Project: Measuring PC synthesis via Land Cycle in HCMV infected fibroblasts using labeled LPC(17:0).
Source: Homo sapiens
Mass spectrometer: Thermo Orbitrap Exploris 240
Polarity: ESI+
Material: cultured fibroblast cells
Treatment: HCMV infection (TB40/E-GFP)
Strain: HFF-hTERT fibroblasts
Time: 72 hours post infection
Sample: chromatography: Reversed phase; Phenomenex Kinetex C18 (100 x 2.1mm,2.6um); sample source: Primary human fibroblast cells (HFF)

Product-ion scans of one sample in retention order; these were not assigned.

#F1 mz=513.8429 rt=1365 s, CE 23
m/z	abundance
142.902	87
237.912	79
262.324	77
289.216	100
297.012	84
328.169	80
365.181	77
373.919	79
395.261	92

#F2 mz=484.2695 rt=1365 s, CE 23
m/z	abundance
56.044	24
64.963	30
65.958	25
111.865	23
118.094	22
139.038	21
141.157	23
208.001	23
289.971	23
403.119	24
484.275	100

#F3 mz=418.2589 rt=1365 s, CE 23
m/z	abundance
53.004	83
58.897	87
224.765	80
245.067	74
248.051	79
337.736	81
382.851	100

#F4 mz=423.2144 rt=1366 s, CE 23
m/z	abundance
228.960	7
245.217	5
363.790	17
381.800	6
423.214	100

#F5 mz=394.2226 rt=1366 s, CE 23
m/z	abundance
102.861	48
110.941	56
218.217	53
228.966	100
322.094	54
340.125	55

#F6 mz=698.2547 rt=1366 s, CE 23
m/z	abundance
164.921	99
221.085	89
354.864	78
514.521	88
533.040	100
576.368	80
682.595	89

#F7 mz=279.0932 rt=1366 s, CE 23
m/z	abundance
52.905	5
61.915	5
63.973	4
202.089	10
218.172	5
279.093	100

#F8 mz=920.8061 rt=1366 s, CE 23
m/z	abundance
153.055	75
186.129	57
200.980	59
202.089	100
228.966	60
308.871	60
407.336	59

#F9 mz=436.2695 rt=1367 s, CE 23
m/z	abundance
58.931	78
95.042	79
228.970	90
238.980	100
245.002	76
250.890	84
304.878	88
384.677	92
391.986	83

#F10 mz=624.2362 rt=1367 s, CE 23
m/z	abundance
138.922	43
202.089	100
228.965	91
441.224	51
535.550	55
587.695	50

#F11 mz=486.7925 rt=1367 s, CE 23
m/z	abundance
55.912	43
66.080	42
71.054	49
85.932	47
145.829	44
185.192	54
202.089	100
385.063	50
476.826	42

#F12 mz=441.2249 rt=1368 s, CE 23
m/z	abundance
93.067	3
94.093	2
108.911	3
124.943	3
228.964	4
284.023	2
441.225	100

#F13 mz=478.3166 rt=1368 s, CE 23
m/z	abundance
55.109	56
67.393	58
97.336	64
162.052	59
190.584	64
228.961	100
472.608	69

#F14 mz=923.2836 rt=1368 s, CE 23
m/z	abundance
150.034	5
202.089	9
228.968	8
289.841	4
303.011	5
372.909	5
560.399	6
630.211	5
630.279	5
923.284	100

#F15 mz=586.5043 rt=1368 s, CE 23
m/z	abundance
80.092	52
84.930	46
202.089	100
228.966	82

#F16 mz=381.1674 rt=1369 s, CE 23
m/z	abundance
63.027	4
80.000	6
97.943	5
186.945	4
202.066	10
228.971	6
230.236	4
247.727	4
381.167	100

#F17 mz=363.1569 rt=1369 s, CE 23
m/z	abundance
57.336	13
58.270	14
65.393	18
71.497	11
78.493	11
93.555	12
110.302	12
145.436	11
150.620	11
177.542	12
260.771	15
363.157	100

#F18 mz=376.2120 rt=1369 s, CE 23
m/z	abundance
61.979	42
81.969	48
86.046	46
88.978	45
92.905	46
123.036	45
127.116	43
146.962	50
202.089	100
274.715	50
285.810	49
365.843	46

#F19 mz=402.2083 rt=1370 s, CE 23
m/z	abundance
57.939	39
75.107	39
94.986	56
207.248	43
228.970	100
303.817	44

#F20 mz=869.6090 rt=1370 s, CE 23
m/z	abundance
115.968	25
140.047	27
228.963	31
250.870	29
399.231	26
682.750	33
708.541	100

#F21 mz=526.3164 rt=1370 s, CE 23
m/z	abundance
101.978	45
152.943	42
185.079	56
193.908	44
202.089	100
228.963	86

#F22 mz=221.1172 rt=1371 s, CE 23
m/z	abundance
49.903	5
90.977	16
145.006	6
165.054	6
221.117	100

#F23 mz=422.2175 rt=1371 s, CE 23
m/z	abundance
55.893	42
81.087	42
102.871	53
166.039	42
202.089	100
228.965	50
293.085	45
341.906	40

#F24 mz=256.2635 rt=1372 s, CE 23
m/z	abundance
228.963	1
256.263	100

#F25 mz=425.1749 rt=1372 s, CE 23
m/z	abundance
75.041	36
172.083	30
192.030	31
200.031	30
228.957	44
228.970	65
290.057	31
425.175	100

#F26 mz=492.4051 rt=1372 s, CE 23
m/z	abundance
69.940	91
72.891	87
206.068	89
216.115	100
228.963	96

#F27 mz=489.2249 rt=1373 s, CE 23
m/z	abundance
52.905	5
100.900	3
228.965	4
259.321	4
294.199	3
366.416	4
489.226	100

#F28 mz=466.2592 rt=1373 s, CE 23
m/z	abundance
124.829	81
228.966	94
243.102	76
258.006	76
286.752	78
365.848	100

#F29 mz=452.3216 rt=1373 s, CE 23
m/z	abundance
55.999	90
86.923	84
160.107	96
228.968	84
437.379	100

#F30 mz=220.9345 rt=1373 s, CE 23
m/z	abundance
60.018	52
61.072	59
90.977	89
188.108	54
197.019	67
202.089	100
206.826	52

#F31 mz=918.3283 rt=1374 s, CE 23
m/z	abundance
202.089	91
228.966	100
233.100	69
303.913	65
427.506	68
441.088	61

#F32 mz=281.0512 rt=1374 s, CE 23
m/z	abundance
50.014	42
228.964	100
269.823	48
281.051	88

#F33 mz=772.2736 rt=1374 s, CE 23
m/z	abundance
99.962	79
135.045	73
189.039	82
228.968	100
303.084	71
662.816	72

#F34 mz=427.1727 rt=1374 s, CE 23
m/z	abundance
115.128	14
116.292	13
160.133	14
180.264	14
427.172	100

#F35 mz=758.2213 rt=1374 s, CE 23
m/z	abundance
149.045	9
154.056	5
154.063	5
167.056	7
221.085	18
225.043	11
239.094	21
281.051	38
295.104	6
299.062	100
341.018	9
355.070	39
359.028	35
415.036	44
429.089	53
503.107	55
729.288	5
758.226	9

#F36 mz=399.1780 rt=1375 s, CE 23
m/z	abundance
66.985	2
85.956	2
286.210	2
307.028	2
399.178	100

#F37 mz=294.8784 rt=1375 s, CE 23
m/z	abundance
55.010	34
80.953	36
164.921	100
202.066	82
228.968	34

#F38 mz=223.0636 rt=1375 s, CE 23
m/z	abundance
114.900	30
170.072	30
223.064	100

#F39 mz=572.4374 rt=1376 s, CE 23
m/z	abundance
61.450	85
87.541	83
96.237	96
98.768	93
118.330	83
237.492	78
247.690	77
272.489	82
302.707	85
315.905	96
549.614	100

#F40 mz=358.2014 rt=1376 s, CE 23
m/z	abundance
56.999	68
178.221	83
358.203	100

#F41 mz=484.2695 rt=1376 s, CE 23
m/z	abundance
73.891	33
74.979	25
89.119	27
101.068	28
228.964	29
266.188	31
336.777	30
484.276	100

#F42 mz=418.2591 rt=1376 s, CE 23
m/z	abundance
66.961	80
70.077	100
101.026	98
147.870	77
262.166	86
337.987	87
394.016	83

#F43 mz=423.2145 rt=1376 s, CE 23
m/z	abundance
202.078	27
203.196	5
391.201	6
423.214	100

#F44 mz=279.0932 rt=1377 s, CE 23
m/z	abundance
55.071	5
65.934	5
80.896	5
102.086	6
129.148	4
130.169	5
186.154	6
202.077	24
279.093	100

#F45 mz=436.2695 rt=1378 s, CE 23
m/z	abundance
51.082	13
74.053	13
100.948	15
109.098	15
202.078	100
203.082	16
228.963	21
246.763	14
305.772	14

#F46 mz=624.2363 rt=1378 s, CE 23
m/z	abundance
169.206	13
202.077	100
207.172	14
228.965	21
408.710	16

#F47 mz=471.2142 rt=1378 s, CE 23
m/z	abundance
68.967	13
163.993	13
176.822	13
202.078	81
471.214	100

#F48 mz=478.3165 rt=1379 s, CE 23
m/z	abundance
70.949	21
100.863	15
108.123	17
143.921	17
168.934	18
174.117	17
184.952	16
202.078	100
224.806	16
228.964	35
275.099	19
418.700	18

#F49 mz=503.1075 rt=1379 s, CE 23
m/z	abundance
53.896	23
84.038	22
99.088	20
101.124	19
107.047	22
144.854	21
149.045	26
202.077	100
220.242	22
228.965	39
247.159	27
281.052	21
299.062	60
385.835	22
415.035	26
466.567	26

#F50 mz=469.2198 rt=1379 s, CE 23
m/z	abundance
64.046	17
71.082	16
85.068	18
110.018	15
202.078	100
331.743	17
379.725	15
469.219	97

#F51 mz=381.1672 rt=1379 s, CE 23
m/z	abundance
53.585	4
65.573	4
65.718	4
88.978	8
99.708	4
198.641	5
240.037	4
381.167	100

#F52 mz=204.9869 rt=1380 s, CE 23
m/z	abundance
47.070	19
58.084	18
58.937	17
104.888	24
147.002	19
204.987	100

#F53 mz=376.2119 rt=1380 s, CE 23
m/z	abundance
52.213	85
64.446	80
75.484	81
80.133	80
88.978	100
97.198	76
133.464	86
215.306	70
244.669	71
248.352	91
268.578	72
309.456	84
338.029	89

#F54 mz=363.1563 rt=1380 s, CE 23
m/z	abundance
63.924	17
126.998	17
216.875	16
318.365	16
363.156	100

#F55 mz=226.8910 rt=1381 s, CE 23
m/z	abundance
50.947	81
63.993	67
146.874	69
226.891	100

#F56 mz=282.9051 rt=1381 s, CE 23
m/z	abundance
174.117	90
218.262	98
228.969	100

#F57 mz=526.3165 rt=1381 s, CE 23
m/z	abundance
70.974	77
97.079	77
108.897	82
174.045	86
228.966	100
243.825	94
357.190	89
465.094	95

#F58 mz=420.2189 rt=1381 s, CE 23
m/z	abundance
67.934	24
88.978	40
183.205	27
189.826	28
217.999	28
228.956	45
228.971	100
235.977	24
237.797	33
346.254	28

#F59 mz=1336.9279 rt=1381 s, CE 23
m/z	abundance
203.998	83
221.988	89
275.298	81
394.375	100
450.422	82

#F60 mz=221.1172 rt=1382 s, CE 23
m/z	abundance
88.978	7
90.977	22
110.064	7
145.990	6
153.857	6
158.145	6
191.135	6
219.216	7
221.117	100

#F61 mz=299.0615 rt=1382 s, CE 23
m/z	abundance
54.039	42
97.110	43
225.128	55
228.970	100
299.062	65

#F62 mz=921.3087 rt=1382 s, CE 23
m/z	abundance
182.972	100
236.933	80
299.240	84
491.710	92

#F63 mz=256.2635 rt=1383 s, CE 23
m/z	abundance
228.970	1
256.263	100

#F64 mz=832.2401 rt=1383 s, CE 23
m/z	abundance
89.990	9
141.135	8
221.085	24
239.095	11
281.052	14
285.253	8
299.062	13
355.070	100
359.027	10
429.089	13
503.105	7
548.022	9

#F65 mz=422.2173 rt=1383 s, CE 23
m/z	abundance
52.006	21
88.978	34
123.937	21
202.089	42
202.897	19
228.966	100
237.868	22

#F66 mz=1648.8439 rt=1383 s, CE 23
m/z	abundance
177.838	76
192.121	76
195.588	82
228.962	100
228.974	77
274.442	80
301.466	70
353.863	85
357.799	72
420.852	76
855.865	76
1172.210	80
1241.690	100

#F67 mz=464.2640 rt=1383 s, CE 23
m/z	abundance
99.662	83
106.928	100
138.777	79
142.056	82
143.588	89
164.113	85

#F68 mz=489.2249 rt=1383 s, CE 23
m/z	abundance
98.077	4
182.871	5
187.864	5
228.960	5
238.234	5
387.193	5
409.439	5
489.226	100

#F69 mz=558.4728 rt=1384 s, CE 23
m/z	abundance
102.986	91
228.970	100
323.383	84
383.749	93
417.268	94

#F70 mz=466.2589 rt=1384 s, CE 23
m/z	abundance
65.062	53
69.913	56
78.081	54
147.060	57
217.274	62
228.964	100
375.960	61

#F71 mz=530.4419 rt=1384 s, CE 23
m/z	abundance
72.973	50
103.922	45
171.089	42
228.961	100
372.777	45
382.015	48
511.661	43

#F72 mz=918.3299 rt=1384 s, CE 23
m/z	abundance
170.824	59
228.966	100
337.236	56
393.377	58
493.115	60
634.286	58
875.529	63

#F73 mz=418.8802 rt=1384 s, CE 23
m/z	abundance
51.889	90
68.839	89
69.748	88
100.594	85
105.737	90
144.378	77
144.912	81
218.481	100
236.493	89
244.512	85
351.043	89

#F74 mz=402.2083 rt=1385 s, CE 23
m/z	abundance
72.094	63
75.994	53
92.909	56
96.064	53
202.089	100
